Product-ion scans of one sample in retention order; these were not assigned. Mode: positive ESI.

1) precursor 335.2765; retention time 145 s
89.0595/65.4;107.0808/7.0;133.0907/28.7;177.1121/6.1;185.1858/6.1;195.1182/74.3;196.1233/35.0;251.9506/5.4;273.2433/20.2;289.1543/19.4;335.2725/100.0

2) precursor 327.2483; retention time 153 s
57.0814/100.0;60.0550/91.6;70.0484/62.2;86.0772/41.0;183.1349/24.9

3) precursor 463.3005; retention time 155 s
57.0594/16.3;67.0078/5.6;68.0117/15.6;81.0209/20.0;83.0007/12.7;98.0185/12.2;99.0280/7.4;110.0533/5.2;111.0326/23.3;125.0496/25.7;127.0284/16.6;142.0454/19.2;155.0538/5.2;156.0638/9.0;166.1348/5.9;171.0481/5.1;186.0750/5.0;199.0901/14.3;215.0726/19.9;247.0079/7.7;337.1507/12.5;463.2941/100.0

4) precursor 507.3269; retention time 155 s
55.0410/6.1;59.0402/4.0;85.0883/3.2;98.0229/1.5;123.0936/2.9;127.0261/0.9;128.1025/3.2;157.1165/3.0;215.0715/1.6;218.0738/1.7;313.2506/1.7;338.1275/1.2;371.1791/2.4;385.1536/2.1;398.8491/1.0;426.2564/0.7;465.1360/2.3;465.3369/1.2;490.3324/1.8;507.3194/100.0

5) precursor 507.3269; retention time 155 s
52.9944/2.8;57.0618/6.3;77.0261/10.0;89.0290/10.5;91.0412/2.6;156.0560/1.9;158.0969/5.6;185.0623/2.5;186.0727/9.7;209.0193/5.8;243.1058/4.4;298.1416/8.1;320.2166/4.4;353.1617/2.8;381.1772/2.4;421.2139/6.2;422.2345/4.7;471.3309/4.1;507.3200/100.0

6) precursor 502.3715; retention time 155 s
85.0957/9.0;89.0484/25.5;133.0750/19.5;134.0754/8.4;138.0425/5.0;177.1013/3.6;291.2181/37.3;292.2301/9.2;309.1402/8.8;328.7299/26.0;359.1909/22.9;359.2473/2.1;367.1889/6.0;457.2939/6.6;485.3372/100.0;486.3360/19.6;487.3644/10.1;502.3650/90.9

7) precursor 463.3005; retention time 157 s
57.0600/85.0;68.0138/11.4;69.0170/31.8;71.0796/100.0;83.0038/12.5;86.0849/31.3;95.0374/16.5;97.0570/16.3;97.0893/14.1;98.0221/84.4;107.0782/20.6;115.0260/36.4;121.0500/15.3;127.0259/40.6;163.0319/26.5;166.0740/21.2;171.0521/25.1;177.1215/33.2;196.0110/24.7;225.1424/15.7;243.1112/41.8;374.2155/16.4

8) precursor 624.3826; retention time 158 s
57.0673/2.9;59.0472/4.0;89.0625/9.1;89.0834/4.9;99.0815/11.5;133.0799/12.5;265.1579/4.0;270.1712/4.5;281.1605/19.9;357.1296/2.4;360.2449/6.8;369.2242/5.0;371.2003/4.2;597.3349/3.4;607.3653/11.9;607.3911/12.8;608.3459/10.1;609.3445/12.5;610.3589/2.9;611.3491/5.0;615.4287/3.4;624.3851/100.0

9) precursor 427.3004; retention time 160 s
69.0337/4.9;85.0994/1.8;89.0611/5.2;99.1120/7.7;121.0606/4.3;137.1027/0.9;165.0831/3.4;177.1207/4.5;209.1103/1.7;271.1488/3.4;271.1660/2.9;281.1660/4.8;308.1146/1.8;317.1641/2.6;318.1686/0.6;343.2220/1.4;385.2274/2.6;410.3501/3.4;413.3149/3.7;427.2998/100.0

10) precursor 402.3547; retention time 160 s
67.0497/4.4;85.1003/5.0;97.0976/1.7;110.0566/2.9;133.0820/1.1;140.0088/2.5;157.0131/3.6;158.0194/2.3;199.0477/1.4;202.1196/2.0;216.9320/3.0;233.0651/3.6;261.0842/11.7;263.0788/4.2;273.0895/2.8;283.2586/23.0;284.2685/0.9;284.2927/0.7;387.2275/7.1;387.2988/5.0;388.2325/3.2;402.3515/100.0

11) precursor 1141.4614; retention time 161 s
346.1509/6.9;367.1248/9.0;836.7090/5.8;1127.6077/2.9;1134.9945/9.1;1135.2141/1.3;1141.4592/100.0

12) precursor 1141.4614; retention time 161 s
69.0360/8.1;195.0636/6.3;709.3825/4.6;1141.4547/100.0

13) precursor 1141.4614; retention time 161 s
70.0337/20.4;125.0847/27.0;132.0745/27.9;155.0714/40.2;195.0642/6.6;205.0554/13.4;281.0936/5.9;345.1481/7.6;410.2675/9.3;453.1769/11.7;557.2211/13.5;721.8888/5.6;735.2585/5.9;743.4808/16.6;824.2540/5.7;857.1009/7.1;1031.6610/6.4;1041.9001/17.7;1086.7306/5.4;1092.9403/11.1;1109.4432/17.3;1141.4635/100.0

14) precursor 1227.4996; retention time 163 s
367.1289/1.4;540.1998/4.0;625.2363/0.8;626.1032/1.9;798.3226/3.3;963.4078/2.6;1220.5981/1.2;1227.5101/100.0

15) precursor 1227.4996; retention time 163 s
195.0598/2.8;711.2716/3.7;883.3425/1.4;914.3226/1.9;957.6500/1.5;1138.6796/0.6;1189.3793/1.6;1211.6030/1.1;1220.5519/2.0;1221.2871/0.5;1227.5074/100.0

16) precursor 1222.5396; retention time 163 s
155.0716/17.3;328.1549/9.1;413.1694/7.5;431.1788/7.6;517.2227/2.9;603.2413/2.2;1032.1615/3.9;1155.4634/4.0;1157.5173/4.7;1205.5211/15.4;1216.4829/26.6;1222.5415/100.0

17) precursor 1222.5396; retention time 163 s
69.0331/65.3;143.0660/32.3;155.0676/30.4;241.1096/8.7;259.1038/22.7;327.1380/9.1;328.1399/9.1;413.1689/43.4;499.2315/6.2;518.2216/11.2;560.5107/22.4;603.2504/5.8;624.4000/5.9;844.3860/9.8;861.4114/9.7;945.5542/12.8;1058.7476/6.2;1153.5563/7.4;1155.4713/11.1;1157.4987/22.3;1205.5122/9.1;1222.5526/100.0

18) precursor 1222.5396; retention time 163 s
69.0319/60.9;155.0674/100.0;156.0750/21.8;173.0762/9.5;207.0800/16.6;241.1041/36.3;259.1274/15.5;327.1432/22.9;345.1482/24.6;348.6897/4.7;431.1861/8.6;499.2053/5.3;500.2134/10.1;603.2572/10.9;687.4257/5.8;777.3757/4.9;788.0656/5.3;903.3458/7.6;1089.0446/5.4;1089.4579/7.6;1155.5066/5.8;1196.1984/10.8

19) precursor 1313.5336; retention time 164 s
367.1490/1.5;604.2615/3.9;1106.5681/2.1;1305.0385/0.6;1305.8005/1.5;1307.5879/1.0;1309.5234/0.6;1313.5386/100.0

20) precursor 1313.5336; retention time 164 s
453.1729/5.4;690.2823/2.2;748.5049/1.8;757.3115/6.1;757.3674/0.8;1042.8196/2.4;1303.3301/1.8;1305.9380/1.7;1306.8390/0.6;1313.5388/100.0

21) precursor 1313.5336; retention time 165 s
69.0327/5.9;155.0707/11.3;367.1405/5.1;453.1855/1.4;499.2096/7.6;539.2023/4.2;712.2839/2.9;732.4250/4.3;876.4442/7.5;1199.1783/7.6;1305.0635/3.3;1305.9504/1.4;1313.5389/100.0

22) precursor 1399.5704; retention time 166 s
281.1102/2.2;797.3253/3.0;830.3486/4.6;969.4341/1.2;1142.4734/1.6;1228.4937/2.0;1390.3823/1.6;1399.5735/100.0

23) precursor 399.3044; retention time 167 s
145.0498/3.8;190.0578/5.9;283.2627/4.0;287.0930/6.6;296.2945/5.0;297.1609/1.5;327.1148/6.8;345.2285/3.8;363.2799/1.4;397.0960/1.6;399.3083/100.0

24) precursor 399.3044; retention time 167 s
138.0959/5.0;164.1075/1.3;165.0841/3.6;174.0159/1.2;175.1086/8.8;216.1141/1.3;283.2614/22.5;284.2602/1.5;284.3010/1.7;296.3069/8.2;298.2980/0.9;309.1098/1.3;316.2682/1.7;383.3047/1.2;383.3519/2.9;399.3063/100.0

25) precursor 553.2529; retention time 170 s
127.1435/1.6;257.1231/7.3;303.1119/1.6;335.1045/0.6;373.0911/2.4;381.1884/3.6;403.3431/2.7;494.9916/0.7;506.3714/2.1;521.2728/0.7;536.3718/2.0;537.3344/1.7;539.2747/1.0;550.8264/0.8;553.2535/100.0

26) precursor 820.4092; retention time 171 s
134.0964/1.8;216.1342/4.2;224.1268/0.9;748.8766/2.1;802.3213/3.3;816.3284/0.7;817.2375/0.5;820.4135/100.0

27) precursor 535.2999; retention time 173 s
53.0003/21.0;71.0869/34.1;149.0752/62.5;164.0858/43.4;282.2764/100.0;283.2813/13.7;308.1227/26.4;491.3062/7.6

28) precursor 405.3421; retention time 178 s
122.0539/63.2;124.1158/100.0;182.0803/66.6;253.0947/34.5

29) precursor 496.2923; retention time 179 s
479.2890/16.7;496.2957/100.0

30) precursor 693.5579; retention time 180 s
338.1624/0.7;518.8618/0.7;525.2668/1.0;539.6467/2.1;588.5639/0.9;594.4417/1.0;647.7004/1.5;648.4421/2.2;689.8478/0.6;693.5620/100.0

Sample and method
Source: Antarctic bacteria
Mass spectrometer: Agilent QTOF
Study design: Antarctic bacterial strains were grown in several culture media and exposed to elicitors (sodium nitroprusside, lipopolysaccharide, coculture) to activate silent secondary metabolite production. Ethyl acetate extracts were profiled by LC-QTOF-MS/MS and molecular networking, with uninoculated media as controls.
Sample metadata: medium: GYA; treatment: sodium nitroprusside (SNP)
Data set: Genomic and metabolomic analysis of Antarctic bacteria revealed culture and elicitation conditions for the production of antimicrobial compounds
